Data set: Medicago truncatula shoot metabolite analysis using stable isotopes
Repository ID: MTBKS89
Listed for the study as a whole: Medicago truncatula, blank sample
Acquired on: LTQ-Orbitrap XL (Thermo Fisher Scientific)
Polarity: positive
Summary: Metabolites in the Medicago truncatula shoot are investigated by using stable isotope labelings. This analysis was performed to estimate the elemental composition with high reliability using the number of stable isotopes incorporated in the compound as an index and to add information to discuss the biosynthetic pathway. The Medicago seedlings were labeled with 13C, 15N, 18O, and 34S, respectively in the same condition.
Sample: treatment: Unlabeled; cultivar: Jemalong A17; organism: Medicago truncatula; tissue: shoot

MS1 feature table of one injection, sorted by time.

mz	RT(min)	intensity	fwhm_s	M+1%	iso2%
379.161	28.18	2.6e5	11	15	-
1119.561	28.18	1.4e5	9	-	-
611.305	28.22	6.3e5	11	30	-
231.153	28.22	1.0e5	55	-	-
553.302	28.25	3.0e5	11	32	-
305.248	28.25	2.3e5	11	25	-
528.302	28.25	2.0e5	15	23	-
616.370	28.25	1.4e5	13	-	-
323.259	28.25	1.2e5	8	-	-
287.237	28.25	9.8e4	11	19	-
724.428	28.29	4.8e5	13	41	11
661.359	28.29	4.6e5	11	41	10
383.150	28.29	4.6e5	11	26	-
811.413	28.29	4.4e5	11	50	12
615.354	28.29	3.7e5	11	32	-
108.278	28.29	3.7e5	13	-	-
323.128	28.29	3.5e5	11	-	-
111.392	28.29	3.1e5	13	-	-
694.272	28.29	2.7e5	11	34	-
633.365	28.29	2.6e5	11	-	-
696.397	28.29	2.4e5	11	36	-
856.471	28.29	2.3e5	13	45	-
1041.423	28.29	2.2e5	13	57	18
976.444	28.29	2.1e5	11	93	-
108.389	28.29	1.9e5	13	-	-
111.504	28.29	1.6e5	13	-	-
1453.231	28.29	1.6e5	8	99	-
485.327	28.29	1.5e5	11	31	-
106.386	28.29	1.0e5	11	-	-
666.240	28.32	5.0e5	11	33	6
498.213	28.32	3.9e5	15	65	-
518.726	28.32	2.9e5	13	57	-
649.396	28.32	2.8e5	13	36	6
509.369	28.32	2.0e5	11	33	-
781.438	28.32	1.9e5	13	46	-
500.271	28.32	1.9e5	15	-	-
665.391	28.32	1.7e5	13	33	-
677.283	28.36	2.1e5	11	30	-
526.287	28.36	1.1e5	11	20	-
498.255	28.36	9.8e4	11	-	-
542.282	28.40	6.6e5	11	23	-
943.492	28.40	6.0e5	9	51	-
988.549	28.40	3.8e5	9	56	14
582.219	28.40	3.1e5	9	27	-
570.313	28.40	2.4e5	11	-	-
565.193	28.40	1.8e5	9	-	-
811.449	28.40	1.5e5	9	41	-
965.474	28.40	1.5e5	11	57	-
610.251	28.40	1.3e5	9	-	-
547.237	28.40	1.2e5	9	-	-
1018.560	28.43	4.8e5	11	54	18
1106.540	28.43	3.0e5	12	64	-
995.484	28.43	2.1e5	9	59	-
1134.571	28.43	1.6e5	9	58	-
108.167	28.43	1.6e5	9	-	-
1221.592	28.43	1.2e5	9	58	-
526.742	28.43	1.0e5	9	-	-
1090.545	28.51	2.2e5	9	58	16
1118.576	28.51	1.1e5	12	68	28
1030.524	28.55	6.9e5	10	55	17
1007.448	28.55	2.9e5	10	50	-
512.210	28.55	2.3e5	7	50	-
528.266	28.55	2.2e5	10	-	-
1263.603	28.55	1.5e5	12	68	-
957.508	28.59	1.7e5	10	-	-
294.243	28.59	1.6e5	10	-	-
1004.581	28.59	1.3e5	10	44	-
974.534	28.59	1.1e5	10	-	-
530.318	28.63	2.1e5	10	-	-
896.450	28.63	1.3e5	10	-	-
988.513	28.67	6.8e5	9	50	12
864.409	28.67	5.9e5	12	40	-
971.487	28.67	5.6e5	9	51	-
1016.545	28.67	2.9e5	9	59	-
708.345	28.67	2.5e5	9	33	-
809.433	28.67	1.5e5	12	41	-
993.468	28.67	1.4e5	9	54	-
429.153	28.67	1.4e5	9	-	-
255.066	28.71	6.6e5	11	16	-
819.351	28.71	3.8e5	12	39	-
841.333	28.71	3.1e5	12	38	-
566.282	28.71	2.3e5	12	26	-
500.271	28.78	5.9e5	10	22	-
372.166	28.78	3.4e5	10	18	-
528.303	28.78	2.6e5	10	20	-
337.129	28.78	2.5e5	10	-	-
747.360	28.78	1.8e5	10	-	-
752.408	28.78	1.6e5	10	39	-
400.197	28.78	1.6e5	10	-	-
505.224	28.78	1.5e5	17	-	-
355.140	28.78	1.2e5	10	-	-
944.451	28.82	4.2e5	10	49	16
765.371	28.82	1.4e5	8	-	-
557.164	28.86	2.0e5	9	27	-
580.261	28.86	1.5e5	7	-	-
294.243	28.86	1.2e5	7	-	-
580.240	28.88	3.0e5	9	31	-
327.160	28.88	2.8e5	10	20	-
456.209	28.88	1.7e5	8	-	-
679.299	28.88	1.5e5	10	33	-
973.503	28.91	5.8e5	8	50	14
195.546	28.91	3.1e5	15	-	-
976.405	28.91	2.5e5	6	45	-
629.262	28.91	2.0e5	10	30	-
478.114	28.91	1.2e5	15	-	-
683.271	28.91	1.2e5	10	41	-
177.149	28.93	6.5e5	9	8	-
1085.485	28.93	5.4e5	6	60	21
442.215	28.93	4.7e5	13	21	-
442.241	28.93	4.7e5	8	-	-
442.246	28.93	3.7e5	11	-	-
305.124	28.93	3.5e5	9	14	-
442.210	28.93	2.7e5	9	37	-
442.252	28.93	2.5e5	9	-	-
497.115	28.93	2.1e5	8	-	-
442.202	28.93	2.0e5	6	-	-
470.244	28.93	1.7e5	5	-	-
470.275	28.93	1.7e5	8	-	-
105.018	28.93	1.7e5	9	-	-
219.050	28.93	1.3e5	8	-	-
677.284	28.93	1.3e5	14	-	-
281.103	28.93	1.1e5	8	-	-
484.240	28.93	1.0e5	9	-	-
416.145	28.93	1.0e5	9	-	-
447.171	28.93	9.9e4	10	-	-
442.178	28.93	9.7e4	9	-	-
470.238	28.93	9.7e4	6	-	-
333.119	28.96	6.8e5	9	16	-
868.372	28.96	6.4e5	6	88	-
201.040	28.96	6.1e5	9	9	-
673.257	28.96	6.0e5	8	27	-
127.039	28.96	5.3e5	9	-	-
335.134	28.96	4.6e5	9	11	-
871.381	28.96	4.1e5	9	41	10
299.113	28.96	3.9e5	9	16	-
887.345	28.96	3.7e5	11	45	12
836.378	28.96	3.2e5	9	34	14
353.145	28.96	3.2e5	9	19	-
1080.470	28.96	3.0e5	6	101	-
293.087	28.96	2.9e5	9	-	-
143.034	28.96	2.8e5	9	-	-
893.363	28.96	2.7e5	13	45	-
275.077	28.96	2.3e5	9	-	-
195.102	28.96	2.1e5	9	-	-
617.194	28.96	1.7e5	8	-	-
655.246	28.96	1.7e5	8	-	-
110.557	28.96	1.7e5	9	-	-
479.104	28.96	1.7e5	8	-	-
407.192	28.96	1.5e5	9	-	-
229.035	28.96	1.5e5	9	-	-
290.088	28.96	1.3e5	9	-	-
1273.595	28.96	1.2e5	6	48	-
213.040	28.96	1.1e5	9	-	-
500.235	28.96	1.1e5	11	-	-
359.096	28.96	1.0e5	9	-	-
1290.621	28.96	1.0e5	6	52	-
311.098	28.96	1.0e5	9	-	-
463.150	28.98	4.7e5	17	18	17
693.278	28.98	4.4e5	10	35	6
232.078	28.98	3.2e5	15	21	-
203.057	28.98	2.3e5	13	-	-
557.257	28.98	2.1e5	11	22	-
442.256	28.98	1.3e5	13	-	-
1089.587	29.01	1.9e5	10	60	25
533.130	29.01	1.0e5	8	-	-
765.371	29.04	1.6e5	7	33	-
469.167	29.04	1.3e5	19	-	-
827.444	29.07	6.5e5	9	48	10
394.208	29.07	2.8e5	10	19	-
946.503	29.07	1.3e5	10	57	-
944.451	29.07	1.3e5	9	61	-
538.183	29.07	1.2e5	10	34	-
364.234	29.07	1.1e5	112	-	-
434.294	29.10	2.4e5	174	-	-
552.266	29.13	1.0e5	8	-	-
1059.503	29.17	3.2e5	11	52	20
318.228	29.17	2.6e5	16	18	-
633.293	29.17	1.6e5	9	34	-
491.211	29.21	4.1e5	11	21	-
186.957	29.21	1.8e5	9	-	-
463.158	29.21	1.2e5	11	-	-
451.218	29.21	1.1e5	11	-	-
285.076	29.24	2.7e5	11	17	-
866.425	29.28	4.4e5	8	37	-
177.149	29.28	3.3e5	11	10	-
425.203	29.28	2.5e5	11	-	-
871.380	29.28	1.6e5	8	-	-
369.140	29.28	1.5e5	11	-	-
509.155	29.28	1.3e5	13	20	-
215.561	29.28	1.1e5	11	-	-
1089.550	29.31	1.4e5	15	55	23
959.523	29.31	9.8e4	19	55	-
595.370	29.35	3.5e5	13	32	-
616.319	29.35	2.1e5	11	26	-
838.408	29.39	1.9e5	9	53	-
958.504	29.39	1.2e5	11	-	-
946.502	29.42	4.5e5	9	52	15
929.476	29.42	3.2e5	9	52	-
500.271	29.42	1.4e5	19	18	-
348.239	29.46	1.6e5	37	18	-
219.175	29.49	5.9e5	11	15	-
606.350	29.49	2.1e5	11	37	-
957.507	29.49	1.5e5	8	-	-
944.523	29.49	1.0e5	8	56	-
308.259	29.53	5.1e5	8	21	-
709.309	29.53	3.7e5	10	39	8
306.243	29.53	2.3e5	8	-	-
290.197	29.53	2.3e5	26	16	-
450.289	29.53	1.6e5	310	22	-
357.155	29.56	6.7e5	8	18	-
402.213	29.56	3.6e5	10	19	-
587.307	29.56	3.6e5	10	30	-
379.137	29.56	3.1e5	8	16	-
235.133	29.56	2.3e5	8	-	-
604.334	29.56	1.2e5	10	31	-
253.144	29.56	1.1e5	11	-	-
569.297	29.56	9.9e4	10	-	-
530.318	29.60	3.9e5	11	27	-
519.151	29.60	1.6e5	9	-	-
536.177	29.60	1.5e5	11	-	-
602.303	29.60	1.0e5	14	25	-
447.185	29.63	2.4e5	11	22	-
470.261	29.63	1.6e5	11	-	-
766.402	29.63	1.6e5	16	36	-
969.471	29.63	1.1e5	9	57	-
425.203	29.63	9.8e4	9	-	-
749.376	29.67	3.3e5	9	44	-
604.319	29.67	3.2e5	9	25	-
587.322	29.67	3.0e5	11	40	-
542.318	29.67	2.9e5	14	27	-
587.292	29.67	2.7e5	9	23	-
593.354	29.67	2.7e5	12	29	-
519.242	29.67	1.9e5	11	23	-
569.312	29.67	1.8e5	9	34	-
713.354	29.67	1.6e5	9	42	-
986.498	29.67	1.1e5	11	-	-
731.365	29.67	1.1e5	9	-	-
632.350	29.67	1.1e5	9	-	-
609.274	29.67	1.0e5	9	-	-
1075.534	29.71	3.0e5	12	58	19
549.125	29.75	1.8e5	10	-	-
663.267	29.83	3.8e5	12	39	-
566.310	29.83	1.1e5	14	27	-
556.297	29.83	1.0e5	21	26	17
483.245	29.87	4.6e5	12	-	-
500.271	29.87	2.9e5	12	23	12
648.256	29.87	2.1e5	12	36	-
528.302	29.87	1.7e5	12	26	-
1231.613	29.87	1.4e5	12	70	28
505.226	29.87	1.4e5	12	-	-
616.310	29.87	9.7e4	12	-	-
1090.581	29.87	9.7e4	9	56	-
842.454	29.91	3.3e5	9	44	-
825.428	29.91	2.6e5	12	47	-
195.088	29.95	4.0e5	292	9	-
957.507	29.95	4.0e5	9	51	-
589.323	29.95	3.5e5	12	30	-
794.455	29.95	1.4e5	12	32	-
582.219	29.95	1.3e5	9	-	-
595.370	29.95	1.2e5	14	-	-
611.305	29.95	1.1e5	14	30	-
323.259	29.95	1.0e5	9	-	-
606.349	29.95	9.8e4	16	35	-
484.240	29.99	3.4e5	9	21	-
346.223	29.99	2.5e5	58	18	-
571.312	29.99	1.7e5	12	32	-
471.177	29.99	1.0e5	9	-	-
512.271	29.99	1.0e5	9	-	-
522.188	30.03	2.4e5	16	30	-
102.034	30.03	2.0e5	113	-	-
392.265	30.03	1.6e5	65	22	-
593.354	30.07	3.3e5	14	32	-
838.481	30.07	1.0e5	9	48	-
971.487	30.11	3.3e5	9	52	14
186.957	30.11	1.6e5	31	-	-
599.272	30.14	1.1e5	16	36	-
691.299	30.18	1.2e5	12	43	-
736.413	30.22	5.9e5	9	39	10
483.245	30.22	2.5e5	12	24	-
500.271	30.22	2.2e5	12	-	-
605.262	30.22	1.8e5	9	36	-
528.302	30.22	1.4e5	12	-	-
505.227	30.22	1.1e5	12	-	-
708.381	30.22	1.0e5	9	-	-
209.154	30.26	9.8e4	12	-	-
674.324	30.30	5.0e5	9	34	-
1062.550	30.30	2.5e5	9	57	-
574.181	30.30	1.4e5	9	-	-
752.408	30.34	1.8e5	9	31	-
589.757	30.34	1.3e5	12	42	-
1121.516	30.34	1.2e5	12	71	26
1087.535	30.34	1.1e5	12	58	-
122.171	30.34	1.0e5	12	-	-
678.267	30.38	5.3e5	14	36	7
981.505	30.38	3.2e5	9	48	14
106.614	30.38	2.4e5	9	-	-
519.752	30.38	2.2e5	12	54	-
106.725	30.38	1.3e5	9	-	-
824.465	30.42	4.8e5	11	44	9
723.325	30.42	3.0e5	14	44	-
1004.581	30.42	2.5e5	11	50	-
796.434	30.42	1.7e5	11	43	-
700.249	30.42	9.7e4	9	37	-
420.224	30.46	6.9e5	9	20	-
424.255	30.46	2.8e5	11	-	-
774.413	30.46	2.7e5	7	-	-
946.394	30.46	2.2e5	13	46	13
417.144	30.46	1.5e5	11	-	-
448.255	30.46	1.4e5	9	-	-
425.179	30.46	1.3e5	9	-	-
929.476	30.46	1.2e5	9	48	-
616.319	30.46	1.0e5	9	-	-
401.179	30.49	5.3e5	11	18	-
229.589	30.49	3.0e5	11	19	-
1085.555	30.49	2.3e5	14	61	18
231.050	30.49	1.4e5	11	-	-
209.076	30.49	1.4e5	11	-	-
361.186	30.49	1.4e5	11	-	-
524.263	30.49	1.3e5	9	-	-
343.176	30.49	1.2e5	11	-	-
868.492	30.49	1.2e5	16	41	-
456.245	30.53	5.1e5	11	21	-
758.382	30.53	1.2e5	11	37	-
648.256	30.57	2.9e5	11	33	-
314.212	30.57	2.0e5	9	-	-
693.315	30.57	1.3e5	11	43	-
859.395	30.57	1.0e5	16	34	-
838.445	30.60	3.5e5	16	40	11
674.324	30.60	1.9e5	11	-	-
898.466	30.64	1.9e5	16	50	13
854.440	30.64	1.7e5	16	44	13
575.251	30.68	2.1e5	11	36	-
432.278	30.68	1.4e5	139	-	-
290.248	30.72	4.9e5	9	19	-
211.170	30.72	3.6e5	11	15	-
191.143	30.72	3.2e5	11	13	-
209.154	30.72	2.6e5	11	16	-
193.159	30.72	2.6e5	11	13	-
133.101	30.72	1.9e5	11	-	-
528.230	30.72	1.1e5	11	-	-
616.319	30.72	1.1e5	11	-	-
970.523	30.76	3.5e5	16	48	10
434.203	30.76	3.0e5	11	22	-
501.270	30.76	1.2e5	9	-	-
942.492	30.80	1.2e5	16	45	-
498.255	30.80	1.1e5	11	-	-
420.223	30.83	6.3e5	9	20	-
420.260	30.83	1.7e5	120	-	-
167.013	30.87	4.0e5	72	5	-
406.281	30.87	1.6e5	413	24	-
957.507	30.87	1.2e5	14	49	-
448.255	30.87	1.1e5	11	-	-
424.291	30.87	9.6e4	18	21	-
336.239	30.99	1.1e5	76	16	-
678.267	31.03	5.1e5	12	38	8
723.325	31.03	2.8e5	9	36	-
482.297	31.03	1.3e5	59	22	-
376.234	31.03	1.2e5	69	-	-
739.314	31.03	1.0e5	9	-	-
396.223	31.06	3.5e5	9	15	-
930.507	31.10	4.0e5	9	50	15
292.264	31.10	1.9e5	9	-	-
591.338	31.10	1.1e5	14	25	-
694.293	31.14	1.1e5	9	-	-
693.315	31.18	1.6e5	12	43	-
882.471	31.18	1.1e5	22	43	-
676.282	31.22	3.6e5	11	34	-
334.223	31.22	2.9e5	34	16	-
561.125	31.22	2.4e5	9	26	-
926.497	31.22	1.3e5	19	48	-
133.061	31.26	5.4e5	22	4	-
186.957	31.26	1.9e5	20	-	-
158.962	31.26	1.3e5	20	-	-
175.119	31.26	1.0e5	20	-	-
209.154	31.33	1.6e5	13	13	-
191.143	31.33	1.3e5	13	14	-
813.464	31.40	2.9e5	12	51	10
363.166	31.40	2.7e5	8	20	-
491.181	31.40	2.2e5	12	-	-
922.487	31.40	2.1e5	8	38	-
345.155	31.40	1.7e5	10	17	-
327.144	31.40	1.4e5	8	-	-
249.061	31.40	1.1e5	10	-	-
217.073	31.40	1.0e5	12	-	-
406.244	31.43	1.2e5	12	24	-
647.272	31.43	1.1e5	12	36	-
631.277	31.43	1.0e5	10	-	-
528.302	31.47	5.6e5	10	24	-
556.334	31.47	1.3e5	10	24	-
533.258	31.47	1.1e5	9	-	-
334.275	31.47	1.0e5	9	-	-
304.264	31.50	1.6e5	9	-	-
709.344	31.50	1.3e5	9	-	-
572.329	31.50	1.2e5	11	-	-
659.272	31.50	9.6e4	11	38	-
547.146	31.54	9.6e4	9	-	-
957.507	31.62	4.9e5	10	50	14
271.275	31.62	1.4e5	10	-	-
470.242	31.69	1.1e5	9	-	-
363.166	31.72	5.3e5	11	18	-
